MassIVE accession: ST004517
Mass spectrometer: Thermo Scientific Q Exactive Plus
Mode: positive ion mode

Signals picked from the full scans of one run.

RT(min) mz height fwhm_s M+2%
11.56 539.7167 4.6e5 5 -
11.56 527.3046 4.5e5 12 -
11.56 587.1480 4.5e5 4 -
11.56 562.5454 4.5e5 5 -
11.57 552.2071 2.4e6 3 -
11.57 632.5855 1.1e6 4 -
11.57 557.1623 1.1e6 3 -
11.57 623.7802 1.0e6 4 -
11.57 668.0070 8.2e5 3 -
11.57 659.0011 8.1e5 3 -
11.57 650.3963 8.1e5 6 -
11.57 659.2018 7.6e5 3 -
11.57 623.5800 7.5e5 3 -
11.57 535.1805 7.4e5 2 -
11.57 557.3276 6.9e5 5 -
11.57 650.5991 6.2e5 3 -
11.57 658.8006 5.3e5 3 -
11.57 627.9699 5.2e5 2 -
11.57 578.3431 4.7e5 4 -
11.57 562.7267 4.5e5 3 -
11.59 685.4184 6.6e5 4 -
11.60 419.3158 6.0e5 2 -
11.60 610.8761 4.8e5 4 -
11.60 618.2129 4.6e5 4 -
11.60 582.3487 4.3e5 4 -
11.61 110.0200 2.5e6 17 -
11.61 618.3804 7.0e5 5 -
11.61 446.1562 6.1e5 4 -
11.61 596.1998 5.1e5 4 -
11.61 633.0558 4.7e5 3 -
11.63 437.3267 7.8e5 3 -
11.63 601.1886 6.7e5 3 -
11.63 647.5640 5.7e5 3 -
11.63 625.7189 5.3e5 4 -
11.63 662.4062 4.6e5 4 -
11.64 596.2341 1.9e6 3 -
11.64 260.2588 1.0e6 2 -
11.64 613.3734 4.3e5 2 -
11.65 399.3263 8.7e5 2 -
11.67 640.2608 9.6e5 3 -
11.67 309.1338 6.3e5 3 -
11.71 684.2865 2.0e6 4 -
11.71 412.3061 6.5e5 3 -
11.71 359.2584 6.2e5 3 -
11.71 259.1694 4.8e5 3 -
11.73 728.3124 2.6e6 3 -
11.73 274.2743 5.1e5 6 -
11.76 772.3386 1.5e6 5 -
11.77 816.3644 2.6e6 3 -
11.77 698.2653 5.1e5 4 -
11.77 799.3376 4.4e5 2 -
11.79 335.2370 3.7e6 3 -
11.79 860.3906 2.3e6 3 -
11.79 466.3162 2.0e6 3 -
11.79 835.5324 1.7e6 5 -
11.79 742.2909 5.0e5 4 -
11.79 650.3883 4.4e5 5 -
11.80 904.4171 1.4e6 3 -
11.80 786.3178 4.5e5 3 -
11.81 948.4431 9.0e5 3 -
11.81 429.2612 8.2e5 5 -
11.81 542.2893 6.1e5 2 -
11.81 263.1245 4.5e5 3 -
11.82 526.3558 8.4e5 3 -
11.82 992.4697 8.2e5 3 -
11.82 439.2126 7.7e5 3 -
11.82 1036.4952 6.1e5 2 -
11.82 272.1297 5.3e5 5 -
11.84 549.2778 2.8e6 5 -
11.84 461.2256 1.1e6 3 -
11.84 540.7646 8.6e5 5 -
11.84 532.2514 8.0e5 5 -
11.84 510.2381 5.0e5 5 -
11.85 593.3045 2.5e6 5 -
11.85 571.2912 2.5e6 4 -
11.85 405.2637 1.5e6 3 -
11.85 422.2902 1.2e6 3 -
11.85 483.2385 1.0e6 3 -
11.85 562.7781 8.1e5 5 -
11.85 554.2645 6.3e5 4 -
11.85 381.3114 5.4e5 4 -
11.85 395.2641 4.8e5 6 -
11.86 615.3174 2.6e6 4 -
11.86 637.3306 2.4e6 4 -
11.86 412.2905 1.6e6 7 -
11.86 527.2647 1.5e6 5 -
11.86 505.2518 1.3e6 3 -
11.86 584.7912 7.5e5 5 -
11.86 576.2777 6.9e5 5 -
11.86 606.8043 6.6e5 4 -
11.86 628.8173 6.5e5 4 -
11.86 620.3042 5.3e5 3 -
11.86 518.7515 4.7e5 6 -
11.86 496.7386 4.5e5 3 -
11.86 598.7925 4.4e5 3 -
11.88 659.3434 1.9e6 3 -
11.88 681.3566 1.6e6 3 -
11.88 703.3695 1.5e6 4 -
11.88 725.3824 1.2e6 3 -
11.88 650.8297 5.1e5 6 -
11.88 672.8413 4.8e5 6 -
11.89 769.4077 1.1e6 3 -
11.89 747.3954 1.0e6 4 -
11.89 406.3526 9.5e5 4 -
11.89 791.4215 8.8e5 4 -
11.89 813.4336 7.2e5 4 -
11.89 835.4479 6.8e5 4 -
11.89 578.2812 5.5e5 5 -
11.89 600.2934 5.2e5 5 -
11.89 556.2679 5.0e5 5 -
11.89 857.4596 4.7e5 3 -
11.89 534.2540 4.5e5 4 -
11.90 362.3265 3.7e6 3 -
11.90 483.3524 8.1e5 7 -
11.90 636.3522 6.9e5 9 -
11.90 589.9759 4.3e5 4 -
11.90 739.0807 4.3e5 3 -
11.92 500.3789 2.3e6 9 -
11.92 607.0024 9.5e5 6 -
11.92 621.6777 8.5e5 7 -
11.92 592.3261 8.2e5 5 -
11.92 651.0282 7.8e5 5 -
11.92 680.3781 7.1e5 7 -
11.92 695.3892 6.2e5 4 -
11.92 250.1778 6.1e5 6 -
11.92 99.0136 6.0e5 5 -
11.92 665.7041 6.0e5 5 -
11.92 625.1092 5.9e5 4 -
11.92 710.0646 5.5e5 3 -
11.92 658.1289 5.4e5 5 -
11.92 753.7557 4.8e5 4 -
11.92 622.3076 4.6e5 5 -
11.93 562.9764 8.5e5 2 -
11.93 577.6517 8.3e5 7 -
11.93 548.2991 6.6e5 2 -
11.93 669.1352 6.3e5 4 -
11.93 601.3306 5.7e5 3 -
11.93 624.8580 5.2e5 4 -
11.93 636.1157 5.1e5 6 -
11.93 614.1029 4.9e5 3 -
11.93 603.3472 4.7e5 3 -
11.93 644.3196 4.4e5 5 -
11.93 635.8631 4.4e5 3 -
11.94 647.3737 5.7e5 7 -
11.94 647.1226 4.7e5 4 -
11.96 626.6720 9.3e5 3 -
11.96 606.3409 5.6e5 8 -
11.97 514.3580 1.2e6 5 -
11.97 343.2952 1.1e6 3 -
11.97 641.0132 9.2e5 2 -
11.97 88.0757 7.5e5 12 -
11.97 729.0651 5.9e5 3 -
11.97 706.4122 5.7e5 11 -
11.97 732.3679 5.6e5 4 -
11.98 110.5216 1.2e6 9 -
11.98 676.4808 9.6e5 3 -
11.98 99.0118 9.2e5 4 -
11.98 735.4284 8.7e5 5 -
11.98 681.0481 7.9e5 5 -
11.98 632.4566 6.6e5 3 -
11.98 100.0755 5.9e5 22 -
12.00 391.2839 3.1e6 4 -
12.00 409.2943 3.0e6 2 -
12.00 99.0134 9.7e5 5 -
12.00 658.3788 6.5e5 10 -
12.00 691.3997 6.4e5 8 -
12.00 727.4116 5.4e5 8 -
12.00 682.8870 4.7e5 8 -
12.00 672.3811 4.5e5 5 -
12.01 313.2370 7.0e5 6 -
12.02 97.4236 6.5e5 7 -
12.02 738.4287 4.9e5 4 -
12.03 338.2167 1.5e6 4 -
12.03 694.4047 8.7e5 3 -
12.05 435.3110 6.9e5 3 -
12.06 426.3054 1.6e6 5 -
12.06 409.2791 6.2e5 6 -
12.06 457.3231 5.2e5 3 -
12.07 357.2784 1.8e6 5 -
12.09 385.3099 3.7e6 2 -
12.09 135.0803 2.1e6 6 -
12.09 421.3308 1.2e6 2 -
12.09 479.3370 6.4e5 4 -
12.09 367.2993 6.1e5 2 -
12.10 498.3631 9.2e5 7 -
12.10 456.3320 8.6e5 3 -
12.10 523.3629 4.8e5 5 -
12.11 583.2546 3.4e6 2 -
12.11 316.2845 6.0e5 5 -
12.13 302.2146 1.3e6 3 -
12.13 450.3783 7.2e5 3 -
12.13 254.2477 6.9e5 3 -
12.13 273.1845 4.9e5 3 -
12.14 485.2674 1.9e6 3 -
12.16 300.2897 7.7e5 2 -
12.18 431.3155 1.2e6 4 -
12.19 357.2787 4.0e6 3 -
12.19 332.3158 2.2e6 3 -
12.19 375.2893 1.5e6 2 -
12.22 424.3052 3.2e6 4 -
